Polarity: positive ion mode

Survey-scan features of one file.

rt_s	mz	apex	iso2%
1045	566.544	1.3e2	-
1045	581.554	8.0e1	-
1045	670.606	7.3e1	-
1045	631.567	6.7e1	-
1045	636.624	1.3e2	-
1045	624.616	1.1e2	-
1045	607.579	8.7e1	-
1045	526.522	7.3e1	-
1045	692.681	6.9e1	-
1046	552.532	1.3e2	-
1046	658.604	9.1e1	-
1046	619.572	8.8e1	-
1046	666.656	7.3e1	-
1046	630.571	1.0e2	-
1046	560.501	7.7e1	-
1047	648.617	1.4e2	-
1047	579.545	8.4e1	-
1047	678.650	7.6e1	-
1047	577.529	7.0e1	-
1048	634.604	1.4e2	-
1048	636.616	1.3e2	-
1048	662.634	1.1e2	-
1048	594.573	1.4e2	-
1048	650.630	1.2e2	-
1048	562.514	1.0e2	-
1048	522.481	7.6e1	-
1048	534.486	7.1e1	-
1049	646.603	1.1e2	-
1049	644.591	9.3e1	-
1049	593.558	8.1e1	-
1049	672.617	7.8e1	-
1049	642.571	6.7e1	-
1050	618.573	1.3e2	-
1050	568.560	1.1e2	-
1050	635.602	8.5e1	-
1050	649.611	8.3e1	-
1050	609.579	8.1e1	-
1050	554.545	9.7e1	-
1050	658.592	9.1e1	-
1050	536.497	8.9e1	-
1050	265.956	8.3e1	-
1050	692.665	7.0e1	-
1051	604.555	1.2e2	-
1051	619.582	9.2e1	-
1051	603.537	7.0e1	-
1051	596.580	1.1e2	-
1051	652.637	9.4e1	-
1051	616.550	9.1e1	-
1051	574.511	7.9e1	-
1051	589.527	7.8e1	-
1051	623.604	7.7e1	-
1051	704.673	7.1e1	-
1052	664.646	9.0e1	-
1052	621.583	8.3e1	-
1052	524.492	7.5e1	-
1053	638.626	9.7e1	-
1053	562.508	9.3e1	-
1053	619.570	6.7e1	-
1053	538.514	1.1e2	-
1053	676.638	9.0e1	-
1053	540.533	7.7e1	-
1054	591.541	7.7e1	-
1055	609.579	8.5e1	-
1055	658.604	7.6e1	-
1056	171.179	1.4e2	-
1056	100.108	8.2e1	-
1056	649.619	6.7e1	-
1058	602.542	6.8e1	-
1058	665.639	6.7e1	-
1058	838.814	1.4e2	-
1058	906.790	1.3e2	-
1058	974.781	8.4e1	-
1058	1042.772	7.1e1	-
1059	158.959	1.7e2	-
1059	566.875	1.5e2	-
1059	498.885	1.5e2	-
1059	634.858	1.5e2	-
1059	702.842	1.4e2	-
1059	770.822	1.4e2	-
1059	635.605	7.6e1	-
1059	588.527	7.3e1	-
1059	226.945	3.1e2	-
1059	430.900	2.4e2	-
1059	661.613	6.8e1	-
1060	362.917	1.3e2	-
1060	624.619	9.1e1	-
1060	658.597	8.5e1	-
1060	553.524	6.8e1	-
1061	637.615	7.1e1	-
1061	566.866	1.2e2	-
1061	619.574	8.3e1	-
1061	678.651	8.1e1	-
1062	688.639	7.9e1	-
1062	592.559	1.3e2	-
1062	657.579	7.0e1	-
1063	596.586	1.1e2	-
1063	568.556	9.6e1	-
1063	603.544	7.6e1	-
1063	536.500	7.4e1	-
1063	672.619	7.3e1	-
1063	578.549	1.1e2	-
1063	554.550	9.4e1	-
1063	605.557	8.7e1	-
1063	702.655	7.4e1	-
1063	593.550	7.4e1	-
1063	686.636	6.9e1	-
1064	636.617	1.3e2	-
1064	606.576	1.3e2	-
1064	578.542	1.2e2	-
1064	638.631	1.0e2	-
1064	607.578	8.2e1	-
1064	645.588	6.7e1	-
1064	680.644	6.7e1	-
1064	632.587	1.2e2	-
1064	646.602	1.2e2	-
1064	604.555	1.1e2	-
1064	566.543	1.1e2	-
1064	591.535	7.8e1	-
1065	610.596	1.1e2	-
1065	662.633	1.1e2	-
1065	690.653	8.7e1	-
1065	595.567	8.4e1	-
1065	706.680	6.8e1	-
1066	580.556	1.2e2	-
1066	550.511	9.8e1	-
1066	602.547	8.2e1	-
1066	692.663	7.5e1	-
1066	704.668	6.7e1	-
1066	602.538	9.3e1	-
1066	645.579	7.4e1	-
1066	649.619	7.1e1	-
1067	620.588	1.4e2	-
1067	564.531	1.1e2	-
1067	591.545	9.3e1	-
1067	621.591	9.2e1	-
1067	524.493	7.3e1	-
1067	633.585	7.2e1	-
1067	603.532	7.0e1	-
1067	550.517	9.1e1	-
1067	616.557	8.9e1	-
1067	565.528	7.6e1	-
1068	664.643	1.1e2	-
1068	581.559	7.3e1	-
1068	144.976	3.9e2	-
1068	146.974	1.7e2	-
1068	103.953	1.1e2	-
1069	449.776	4.9e2	-
1069	486.804	2.7e2	-
1069	445.782	1.4e2	-
1069	527.830	8.7e1	-
1069	149.949	3.8e2	-
1069	421.785	1.2e2	-
1069	308.880	1.1e2	-
1069	115.962	1.0e2	-
1069	306.878	9.6e1	-
1069	102.505	9.5e1	-
1069	310.877	7.4e1	-
1069	121.957	7.4e1	-
1070	182.961	3.3e2	-
1070	223.982	1.6e2	-
1070	270.877	1.2e2	-
1070	111.977	1.2e2	-
1070	282.902	1.0e2	-
1071	128.947	2.2e2	-
1072	158.953	4.6e2	-
1072	239.882	6.9e1	-
1073	241.875	4.6e2	16
1073	213.883	9.0e1	-
1073	131.926	1.1e2	-
1074	199.970	1.9e2	-
1074	275.878	1.5e2	-
1074	320.861	6.6e1	-
1075	303.872	8.0e1	-
1075	258.877	1.6e2	-
1075	112.955	7.2e1	-
1076	182.974	1.8e2	-
1076	159.961	6.9e1	-
1076	110.014	2.1e2	-
1076	169.972	6.8e1	-
1077	154.984	1.6e2	-
1078	130.962	2.5e2	-
1079	234.940	1.7e2	-
1079	111.973	1.2e2	-
1080	193.915	1.3e2	-
1080	111.971	9.1e1	-
1080	385.817	7.0e1	-
1081	334.863	7.6e1	-
1081	385.810	7.6e1	-
1082	182.977	1.2e2	-
1083	113.957	5.8e2	-
1085	114.962	7.3e1	-
1086	141.952	5.5e2	-
1087	258.877	1.1e2	-
1087	111.966	7.8e1	-
1087	142.959	7.2e1	-
1109	158.955	1.1e2	-
1123	158.959	8.5e1	-
1124	158.956	8.9e1	-
1140	158.957	7.5e1	-
1160	158.955	7.4e1	-
